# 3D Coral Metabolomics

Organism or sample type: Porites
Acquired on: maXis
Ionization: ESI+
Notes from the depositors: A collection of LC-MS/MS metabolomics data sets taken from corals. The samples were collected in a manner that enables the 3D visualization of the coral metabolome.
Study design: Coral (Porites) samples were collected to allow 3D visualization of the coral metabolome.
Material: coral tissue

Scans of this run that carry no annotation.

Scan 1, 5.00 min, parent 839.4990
148.9749:8 177.1036:7 224.1579:12 232.1235:7 234.7933:9 275.1042:16 323.9918:9 337.0961:10 351.1229:9 369.1655:8 389.2507:7 402.0418:7 402.2054:51 403.2020:19 421.2508:8 457.0400:9 484.2103:8 491.2565:8 529.3019:64 530.2997:17 534.1110:8 648.2079:8 656.4040:100 657.4078:29 658.4102:25 660.4116:9 723.9240:8 740.2308:7

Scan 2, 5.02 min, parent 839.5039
99.0802:8 157.0747:8 171.1414:7 218.1129:8 221.0971:9 247.1045:10 261.1417:9 275.1026:29 276.1073:17 345.1848:8 389.1059:7 389.1569:8 402.2036:53 403.2080:28 404.2071:10 415.1614:8 529.3048:53 529.3705:8 530.3032:21 531.3095:9 577.2521:10 596.2283:8 656.4067:100 656.5374:11 657.4083:37 657.4650:8 658.3988:20 774.1935:7

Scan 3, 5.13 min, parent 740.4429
87.0989:12 181.1052:15 193.1145:11 199.0883:12 225.1241:20 227.8882:12 243.1311:11 314.7773:11 342.2032:100 353.0821:12 364.8288:12 367.2344:13 373.2190:11 389.2274:16 415.0690:12 419.8536:15 441.2739:21 442.2651:19 470.8270:11 476.2916:11 505.2168:11 510.3144:11 615.2461:11 638.3779:11 642.4002:13 656.7911:12 703.4001:12 723.4115:11

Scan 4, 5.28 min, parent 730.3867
95.0827:13 109.1006:18 119.0911:16 126.0570:12 138.0530:33 144.0715:16 185.1373:13 204.0853:100 205.0931:27 206.0924:12 230.8685:13 233.1486:13 241.9631:13 256.1004:18 305.1352:12 320.1499:13 321.2036:14 321.2428:16 329.1291:12 353.1601:16 357.8715:18 359.8678:13 369.1811:14 413.2156:13 422.2474:17 495.9385:12 574.6523:12 579.0768:15

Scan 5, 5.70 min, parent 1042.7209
156.1047:19 178.1159:12 190.0880:21 191.0810:16 241.1940:10 242.1953:11 248.1537:13 249.1510:12 283.3262:12 335.2360:11 360.2214:23 361.2294:11 391.2376:14 487.3297:100 488.3308:37 489.3312:17 535.1277:10 553.4145:15 572.3801:27 574.3892:10 612.2072:11 685.4562:13 688.4507:10 798.5519:26 799.5425:13 800.5386:13 883.5855:11 924.6049:11

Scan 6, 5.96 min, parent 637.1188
80.9425:5 121.0931:7 136.0184:5 157.0708:7 158.0753:5 159.0691:5 164.0149:14 182.0252:58 183.0289:8 187.0980:5 193.0568:7 195.0583:5 199.0291:5 200.0368:100 201.0388:18 203.0795:5 218.0443:6 220.1315:5 272.0601:5 337.1053:8 338.1164:5 341.1965:5 346.0717:5 355.2663:5 386.1001:6 438.0844:11 440.0880:12 637.1161:10

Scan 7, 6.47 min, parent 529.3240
123.0823:4 142.9306:3 155.0583:3 199.1471:3 205.1246:3 270.7275:3 301.2122:3 303.2250:3 339.1921:3 339.2462:4 341.1638:3 347.1010:3 348.2501:3 349.2561:3 374.1597:3 385.2378:3 388.2832:4 395.1527:3 432.2712:100 432.3564:5 433.2738:20 433.3509:4 434.2699:7 473.0387:3 477.1029:3 502.6505:3 514.1608:3 529.3252:12

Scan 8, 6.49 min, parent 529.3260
105.0934:9 115.0349:7 123.0767:6 141.0536:7 150.0984:7 154.9965:7 181.1025:6 197.1325:7 224.1109:8 225.1059:8 256.2598:7 267.1222:8 299.2231:7 305.1912:7 314.8267:7 339.1915:8 348.2530:7 349.2824:7 359.1895:7 360.1772:7 372.2283:7 389.3364:7 393.7159:6 430.2552:7 431.7780:8 432.2721:100 433.2725:31 529.3196:18

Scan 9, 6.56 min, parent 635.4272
80.9445:6 157.8060:4 192.1628:5 196.0791:5 198.1864:5 210.0397:4 236.8732:6 282.7882:5 283.2932:5 305.1082:6 317.1664:5 317.2088:68 318.2102:18 318.2420:5 320.2148:4 337.1046:9 338.1128:8 339.1920:14 340.1922:8 340.8378:5 341.2100:100 342.2104:15 343.2162:9 349.2253:4 391.2117:5 417.1416:4 421.0974:5 505.1460:5

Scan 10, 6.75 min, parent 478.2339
84.0883:4 119.0502:5 120.0762:4 132.0520:4 149.0576:6 164.0690:8 165.0564:4 205.0372:5 205.1591:4 214.1361:4 216.1802:4 218.0783:4 223.0126:50 224.0130:10 225.0060:7 226.0118:6 245.0783:4 274.1424:4 278.2084:100 279.2121:24 280.2171:4 328.2326:4 352.2277:4 370.2369:8 389.2168:4 402.2614:10 409.1293:4 478.2287:22

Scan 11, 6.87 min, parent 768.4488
96.9195:10 163.1416:11 177.0853:10 213.1738:9 265.1955:9 269.1401:9 276.8255:8 301.2136:10 303.1868:12 336.0572:10 337.2206:10 341.2061:9 350.2597:8 363.1937:10 392.6945:11 395.0972:9 397.1387:10 397.2298:9 422.1740:9 447.8860:9 462.2914:9 508.8509:8 515.2430:11 598.4344:11 607.2540:9 640.7500:10 645.4837:9 768.4446:100

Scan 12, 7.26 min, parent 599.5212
109.0995:6 117.0670:5 121.0975:5 195.1000:4 201.1212:4 223.0999:4 247.1515:5 251.1301:5 255.0580:5 255.1532:4 271.9979:4 273.8633:4 277.2201:5 309.2674:5 311.1300:6 311.2544:100 312.1805:5 312.2563:20 312.3145:5 336.2430:4 339.1325:5 352.2678:6 357.2350:5 367.2395:4 393.2303:5 438.3939:5 456.2291:5 553.2881:6

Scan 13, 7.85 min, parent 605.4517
80.9463:14 90.0927:12 123.0393:15 159.1171:11 184.0816:15 200.9778:12 206.9482:13 237.1699:13 245.1092:11 258.8178:12 277.2131:12 279.2324:11 289.1347:13 325.2081:100 326.2141:34 329.0576:14 380.7489:13 391.2626:12 397.1750:15 422.2972:13 426.6878:11 497.1576:15 505.3154:17 506.2963:11 527.2103:22 547.2369:17 567.3619:13 573.2104:13

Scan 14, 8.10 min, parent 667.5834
134.1044:13 164.9292:12 169.0962:12 189.0286:12 199.1614:15 205.1590:12 244.0709:11 245.1435:19 255.1189:12 261.0749:11 289.9263:12 295.2478:14 297.9249:11 302.7549:14 304.8234:13 335.2566:13 337.1047:38 339.1698:15 339.2883:100 340.2918:33 347.9947:12 351.2768:11 357.3122:13 506.1202:15 564.9592:14 579.2040:15 589.4488:16 609.1868:15

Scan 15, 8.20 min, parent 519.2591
111.0865:8 115.0732:9 133.0979:9 140.9035:9 151.0350:8 157.0948:11 157.9281:8 171.0845:10 171.1131:10 209.0437:9 224.1941:11 317.1340:9 343.1312:8 363.0880:9 363.1656:9 365.2883:9 367.2742:8 372.2857:9 375.2989:9 379.1714:8 404.1460:10 449.2126:9 461.0146:7 467.2975:9 473.3589:8 482.3147:11 511.6129:11 519.2559:100

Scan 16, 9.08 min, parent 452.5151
126.0517:9 133.1137:7 134.1179:8 135.1097:9 159.1143:7 161.1342:11 178.1131:14 184.8885:16 184.9209:12 189.1621:11 194.1293:9 199.1581:7 223.1146:9 226.0012:9 227.1412:12 246.9639:9 256.8293:9 260.8559:14 272.1978:8 323.1088:11 349.1443:14 354.2030:8 371.1660:7 387.1712:13 389.2941:10 394.2005:12 450.3080:8 452.5175:100

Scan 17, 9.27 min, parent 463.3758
77.0749:60 80.9449:47 85.1012:100 97.0723:60 107.0425:48 127.0829:43 140.0718:39 151.0057:44 164.9418:69 170.1082:41 171.1131:37 181.0864:41 193.0951:38 198.8584:72 204.0016:46 228.0683:37 234.0695:55 235.1626:43 242.2749:48 243.2918:49 311.2952:45 343.0944:36 363.0653:42 375.1873:41 399.3567:36 404.2020:39 414.3200:39 423.3065:39

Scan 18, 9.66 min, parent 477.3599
80.9481:100 83.0815:100 102.0930:83 109.0947:92 123.1122:71 136.1125:80 148.1202:69 159.9936:97 189.0752:80 200.8596:77 202.9018:92 203.0859:74 213.0003:80 242.8521:68 252.9613:94 253.0341:74 256.2588:94 256.2920:69 270.3227:63 277.2564:72 299.0551:78 301.2144:66 316.7595:98 338.1238:77 355.0802:78 369.8051:94 439.3585:74 475.3309:72

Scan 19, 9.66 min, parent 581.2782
80.9481:17 104.0466:9 104.0669:15 111.0804:12 142.9392:33 156.0578:11 164.9268:9 201.1697:9 225.2256:10 242.8459:10 261.1425:9 271.1109:12 275.2409:8 300.1493:8 337.0901:13 339.7304:8 383.2124:10 430.3341:9 433.3663:9 441.3483:8 471.2472:11 499.2835:9 516.3821:10 521.3279:100 522.3290:38 523.3398:10 524.3859:9 578.4535:8

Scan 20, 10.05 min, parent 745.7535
243.1332:19 254.0967:19 254.7467:22 254.8241:31 263.1177:20 314.7728:32 316.7764:20 365.7720:37 366.8306:21 367.7764:56 369.7813:33 370.7357:81 371.7771:20 372.7353:100 374.7324:42 375.7682:20 388.7646:22 401.1057:20 420.7856:19 422.7823:37 424.7700:25 425.7307:23 426.3500:28 427.7443:24 428.6983:40 428.7308:22 430.6973:33 432.6997:26

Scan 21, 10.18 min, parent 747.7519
91.0518:13 198.8582:17 245.2365:11 258.8181:15 285.2401:12 316.7682:12 318.7737:11 367.7839:12 369.7776:23 370.7373:20 371.7749:23 372.7355:100 373.7781:19 374.7374:62 375.8457:15 376.7352:15 420.7942:16 422.7747:16 425.7394:22 427.7375:32 428.7002:22 429.7306:13 430.6966:22 432.6939:23 478.7508:13 480.7440:18 481.7038:15 490.6567:11

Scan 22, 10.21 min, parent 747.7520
80.9458:33 180.1006:17 185.0563:16 242.1086:16 254.8195:22 256.8166:27 312.7769:16 314.7750:24 318.7751:18 365.7844:17 367.7816:16 369.7797:39 370.7415:48 371.7747:54 372.7411:43 373.7813:16 374.7321:61 376.7379:26 421.8352:16 423.7589:19 425.7393:39 427.7401:92 428.6940:48 430.6997:100 432.6875:28 480.7429:23 482.7378:20 521.2938:16

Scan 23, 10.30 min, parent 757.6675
198.8575:26 247.0113:14 254.8245:31 256.8218:37 256.8621:14 258.8207:26 260.8083:14 314.7759:16 323.9605:14 354.9261:19 372.7432:33 374.7366:18 375.3415:14 386.7418:17 428.6955:25 430.6958:55 432.6907:58 434.6938:44 436.6971:22 486.6619:30 487.6963:28 488.6546:88 489.6863:22 490.6516:100 492.6549:39 544.6143:16 546.6127:43 548.6172:31

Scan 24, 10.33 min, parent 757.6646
80.9443:17 117.0907:17 165.0233:19 254.8221:27 256.8212:41 258.8138:28 261.0711:17 302.8718:18 318.7677:17 318.8884:17 355.3001:17 370.7329:19 374.7259:46 376.7335:27 430.6947:56 432.6904:62 434.6926:45 436.6841:33 486.6574:53 487.6900:47 488.5378:19 488.6513:100 490.6555:61 544.6144:17 545.6375:17 546.6100:29 548.6068:34 548.6811:20

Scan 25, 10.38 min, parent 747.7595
157.0905:14 254.8224:31 256.8245:21 316.7758:17 318.7695:14 367.7897:24 369.7841:20 370.7425:23 371.7770:27 372.7398:100 374.7365:45 376.7362:47 378.7301:13 423.7395:16 425.7395:44 427.7342:54 428.7018:44 429.7367:25 430.6954:51 432.6895:36 478.7501:25 479.7810:17 481.7043:15 483.7054:24 485.6958:24 486.6519:21 551.2763:15 563.3133:13

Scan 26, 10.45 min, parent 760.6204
124.0845:16 155.1724:14 196.8788:15 198.8610:17 199.1109:14 209.0612:16 254.8229:23 254.8586:14 256.8195:22 258.8158:17 314.7858:22 316.7737:19 362.8952:14 372.7343:15 374.7661:14 385.1643:14 428.7010:36 430.6970:26 432.6924:57 434.6938:25 436.6830:24 488.6562:43 489.6921:23 490.6507:56 544.6254:40 546.6197:100 548.6092:67 550.6087:35

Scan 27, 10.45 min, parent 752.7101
80.9445:11 198.8628:13 237.1118:12 254.8212:15 256.8201:30 289.1077:20 314.7872:16 316.7787:13 370.7355:16 372.7343:44 374.7363:23 378.7926:12 386.7186:11 427.7399:23 428.6890:48 429.7311:18 430.6997:96 432.6899:100 434.6960:81 480.7470:17 482.7320:13 483.6912:17 485.6891:31 487.6780:19 488.6550:64 489.6996:13 536.7070:15 574.8538:13

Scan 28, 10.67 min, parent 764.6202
124.0804:22 198.8634:46 249.0502:22 254.8260:24 256.8218:51 258.8181:32 336.9375:30 370.7377:48 372.7442:25 428.6973:34 430.6924:50 432.6960:100 434.6947:36 440.4641:23 488.6581:30 490.6525:53 492.6530:58 494.6510:27 544.6163:26 546.6082:42 548.6118:95 550.6067:70 552.6032:52 554.6066:23 604.5850:40 606.5630:33 660.5562:24 761.8845:21

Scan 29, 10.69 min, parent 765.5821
196.8675:32 198.8515:24 228.1743:22 231.0812:24 254.8214:61 256.8159:28 258.8156:51 314.7794:37 316.7700:24 353.0797:22 370.7369:48 372.7353:35 374.7290:25 376.7230:35 389.9084:21 430.6964:59 432.6981:34 434.6931:39 488.6560:100 488.6868:39 490.6601:38 544.6110:27 548.6071:48 550.6136:77 552.6080:37 602.5975:23 606.5695:71 608.5551:21

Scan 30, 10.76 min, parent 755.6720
147.0115:11 196.8679:12 198.8562:18 254.8206:19 256.8181:19 283.2659:12 330.7542:11 370.7442:14 372.7334:28 374.7335:18 378.7368:13 425.7393:11 428.6998:25 429.7261:12 430.6958:47 432.6927:100 434.6936:37 436.6872:25 483.7096:14 485.6888:18 486.6528:40 488.6554:58 489.6924:16 540.6874:12 544.6214:12 545.6660:11 546.6151:24 548.6183:17

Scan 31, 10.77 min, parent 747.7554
196.8659:32 204.9310:18 254.8190:28 256.1133:17 312.7805:21 314.7712:19 316.8118:21 369.7767:49 370.7433:35 371.7770:36 372.7367:92 373.7814:28 374.7303:75 376.7361:23 423.7458:27 425.7410:44 427.7336:89 428.6994:42 428.7799:22 429.7300:17 430.6953:100 432.6894:42 432.7407:17 480.7389:24 481.7031:19 482.7437:26 483.7825:17 485.7011:21

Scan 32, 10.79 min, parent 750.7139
140.9017:20 196.8635:17 254.8202:43 256.8213:31 258.8164:21 316.7814:20 370.7391:25 371.7703:17 372.7389:65 374.7366:39 376.7298:27 425.7435:37 427.7385:23 428.7007:42 429.7367:29 430.6989:100 432.6987:85 434.6975:27 436.7923:16 481.6917:21 483.7042:40 485.7020:26 486.6579:17 487.6929:19 488.6524:29 536.7093:22 538.7153:22 541.6655:19

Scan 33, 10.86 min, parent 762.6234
196.8627:29 254.8254:25 256.8162:44 314.7823:26 316.7783:21 333.9956:17 370.7512:19 372.7379:30 376.7230:27 385.6570:15 409.2670:15 428.7009:28 430.6968:46 432.6945:18 434.6905:24 442.8455:16 486.6577:42 488.6564:68 490.6565:58 492.7057:15 496.6513:42 496.7282:20 544.6129:18 546.6226:51 548.6151:100 550.6113:41 552.5966:20 606.5748:16

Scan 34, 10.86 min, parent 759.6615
80.9483:12 198.8593:18 235.0842:14 254.8228:43 256.2257:13 256.8173:34 258.8181:30 303.0429:12 314.7794:28 372.7466:16 374.7389:14 376.7338:13 428.6998:23 430.6998:33 432.6978:38 434.6905:45 436.6859:20 486.6570:16 487.6938:14 488.6598:76 489.6782:13 490.6551:100 492.6515:73 544.6216:20 544.6845:14 546.6138:61 548.6077:87 550.6088:22

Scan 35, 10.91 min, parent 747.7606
107.0676:15 131.0377:14 164.1138:13 177.1099:13 191.0983:15 209.1164:13 254.8239:32 256.8192:32 314.7747:22 316.7830:14 339.0061:13 367.7866:16 369.7849:31 370.7424:30 371.7792:16 372.7363:49 374.7343:100 376.7317:27 417.8941:16 425.7399:37 427.7339:49 428.6997:41 430.6982:45 432.6953:29 481.6988:14 483.7062:24 485.6877:16 486.6583:17

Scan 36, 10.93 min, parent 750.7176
242.1064:10 254.8277:17 369.7858:14 370.7423:19 372.7379:39 372.8010:11 374.7345:21 374.7985:11 376.7309:15 378.7303:12 425.7431:13 427.7412:19 427.7753:11 428.6999:28 429.7399:19 430.6949:100 432.6938:83 434.6977:13 436.6837:12 480.7367:13 481.7050:11 483.7024:21 484.7434:12 485.6863:33 486.6576:24 487.6995:13 488.6560:35 536.7085:16

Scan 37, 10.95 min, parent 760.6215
196.8689:15 254.8222:44 256.8177:28 258.8111:24 317.0985:13 318.9277:14 335.8513:13 372.7330:40 376.7357:16 384.8829:13 390.7079:16 428.6979:16 430.6922:54 432.6982:56 434.6928:14 436.6842:25 436.7662:13 482.5241:13 486.6577:15 488.6506:80 492.6511:100 493.7676:13 544.6035:25 546.6150:83 547.6413:13 548.6084:65 550.5992:18 552.6111:14

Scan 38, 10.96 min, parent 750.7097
225.8849:15 254.8262:50 256.8276:19 369.7714:23 370.7420:15 371.7773:20 372.7360:44 374.7336:54 376.7299:37 424.4564:18 427.7371:37 428.6983:46 429.7296:19 430.6978:86 431.7295:28 432.6930:100 434.6826:34 446.0916:14 447.3689:15 478.7369:21 480.7424:19 482.7314:27 483.6981:49 484.7323:16 485.6983:20 486.6527:25 488.6568:37 540.7050:29

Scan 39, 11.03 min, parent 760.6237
118.0567:13 200.8556:18 211.0406:11 254.8659:15 256.8198:42 312.7755:14 314.7786:22 337.8386:14 352.2053:11 372.7362:28 374.7417:14 388.7047:17 428.6968:40 430.6938:64 430.7794:12 432.6923:42 434.6890:33 456.1835:11 486.6626:15 488.6587:61 490.6549:80 492.6508:71 544.6113:19 545.6491:13 546.6175:53 548.6115:100 550.6208:18 699.4786:12

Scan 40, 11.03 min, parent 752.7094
163.1547:15 181.0947:15 196.8656:29 254.8233:22 256.8160:30 284.0800:17 314.7917:28 370.7377:16 372.7379:25 374.7354:65 376.7345:25 378.7331:21 382.7844:15 404.6782:16 428.6972:41 429.7347:24 430.6975:100 431.7293:15 432.6915:98 434.6914:41 480.7498:20 481.6978:21 483.6975:17 485.6959:31 486.6501:70 487.6969:29 488.6528:85 490.6530:24

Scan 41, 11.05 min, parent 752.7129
207.1143:11 211.0408:11 254.8227:13 256.8192:30 258.8077:11 260.8183:11 272.7984:11 316.7762:17 372.7366:47 374.7340:30 376.7316:32 378.7230:12 425.7383:23 427.7409:14 428.7006:42 429.7339:35 430.6963:100 431.7390:21 432.6941:79 432.7708:11 434.6885:55 436.6817:16 452.0705:11 485.6942:23 486.6565:48 488.6561:54 490.6525:30 492.6519:20

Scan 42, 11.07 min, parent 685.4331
117.0993:11 138.9048:9 150.0957:10 152.0063:9 162.0997:10 167.0418:13 185.0346:11 189.0583:10 223.8755:10 233.0150:10 256.8108:8 269.2868:9 276.0256:10 309.1416:10 312.9913:12 342.9136:9 350.9520:9 365.1436:11 410.1784:9 439.2114:9 447.3729:11 488.6521:9 541.5801:11 608.4135:15 609.4260:10 663.9164:10 674.0918:9 685.4286:100

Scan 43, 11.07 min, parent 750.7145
132.0631:14 196.8661:16 254.8149:27 256.8222:21 258.8140:32 314.7818:25 322.7696:17 372.7381:28 374.7332:67 376.7251:40 391.7496:24 425.7332:25 427.7397:18 427.8013:17 428.6985:51 429.7337:22 430.6934:100 432.6922:84 434.6926:26 478.7539:19 480.7345:19 483.7012:34 484.7315:18 485.6937:25 486.1068:14 486.6646:25 487.6926:26 488.6504:43

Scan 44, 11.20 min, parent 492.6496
64.0484:44 123.0701:50 168.0455:61 191.1141:46 196.8643:49 198.8677:65 223.1180:45 231.0864:47 254.8171:100 255.0520:48 256.8261:54 258.8156:75 259.0583:48 283.1658:56 305.9626:52 316.9819:45 319.0771:43 337.1006:48 365.1724:46 387.1875:58 394.1933:48 408.7992:54 431.2371:48 437.1895:41 447.3019:43 455.8052:44 489.4880:45 490.3295:55

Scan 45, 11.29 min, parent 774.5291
80.9446:16 138.9060:27 181.0565:16 196.8598:28 198.8600:19 200.8869:16 254.8201:100 256.8137:29 258.8177:28 312.7833:18 316.7720:19 370.7342:27 372.7342:31 374.7344:20 409.1799:16 428.6963:30 429.7304:16 430.6932:31 432.6868:38 434.6940:29 492.6554:28 546.6170:22 548.6011:18 550.6029:36 606.5685:17 610.5591:34 612.5618:20 662.5587:21

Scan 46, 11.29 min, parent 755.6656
87.9691:11 198.8591:24 220.1077:11 254.8199:17 256.8207:39 258.8163:13 260.8155:18 312.7870:12 314.7752:17 327.1984:11 372.7404:14 372.7734:11 374.7327:37 376.7232:28 428.6993:20 430.6982:60 431.7255:15 432.6936:85 434.6875:72 436.6906:14 485.6968:25 486.6502:53 488.6534:83 490.6514:100 541.6512:14 544.6088:23 546.6212:18 630.8643:12

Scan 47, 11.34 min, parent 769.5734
196.8629:18 254.8235:36 256.8201:100 258.8148:47 312.7806:18 314.7682:20 316.7792:17 318.8499:16 365.7844:28 370.7356:26 372.7386:40 374.7347:39 392.8506:16 428.7038:23 430.6943:24 432.6861:47 434.6903:27 444.6718:16 450.6696:16 486.6561:21 488.6519:57 490.6549:61 548.6142:30 550.6115:43 554.5974:23 606.5689:29 608.5648:63 610.5582:26

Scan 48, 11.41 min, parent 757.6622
115.0750:10 151.9962:11 198.8582:14 231.9053:10 233.0297:13 254.8232:31 256.8219:51 258.8152:18 314.7803:17 316.7688:14 370.7403:18 372.7336:42 374.7347:31 376.7358:19 428.6994:44 430.6907:39 432.6898:51 434.6900:38 436.6838:22 441.8766:10 486.6590:24 488.6539:100 500.9481:10 539.6654:15 543.6429:17 544.6171:22 546.6170:35 548.6083:19

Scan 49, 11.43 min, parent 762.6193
198.8598:18 211.1123:11 254.8243:44 256.8187:14 258.8230:16 287.3118:12 308.6909:14 312.8049:13 314.7765:13 372.7323:20 374.7312:25 397.1110:13 428.7012:13 430.6974:41 432.6944:44 434.6901:48 436.6839:16 486.6616:31 488.6582:35 490.6526:32 492.2666:11 544.6296:17 546.6164:51 548.6089:100 550.6095:39 552.5948:16 604.5743:20 606.5682:20

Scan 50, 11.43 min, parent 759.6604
196.0063:17 196.8615:32 254.8207:65 256.8217:29 258.8159:27 260.8162:28 314.7735:25 316.7779:18 370.7369:33 372.7406:27 374.7339:32 383.7855:16 428.6956:30 430.6955:69 432.6912:50 434.6929:28 435.7479:17 436.6899:21 486.6542:26 488.6542:80 490.6511:100 494.6967:18 544.6105:42 546.6156:39 548.6097:89 550.6061:32 602.5781:20 604.5701:29

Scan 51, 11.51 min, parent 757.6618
95.0592:14 200.8557:13 202.8582:16 254.8261:26 256.8259:34 258.8184:16 298.7372:15 312.7838:17 314.7721:13 341.9636:16 372.7413:20 374.7326:32 428.6916:21 430.6949:48 432.6901:39 434.6843:29 435.3360:13 436.6851:24 483.6908:17 486.6552:24 487.6946:23 488.6545:99 490.6512:100 541.6896:13 543.6465:24 544.6133:43 546.6129:61 548.6028:36
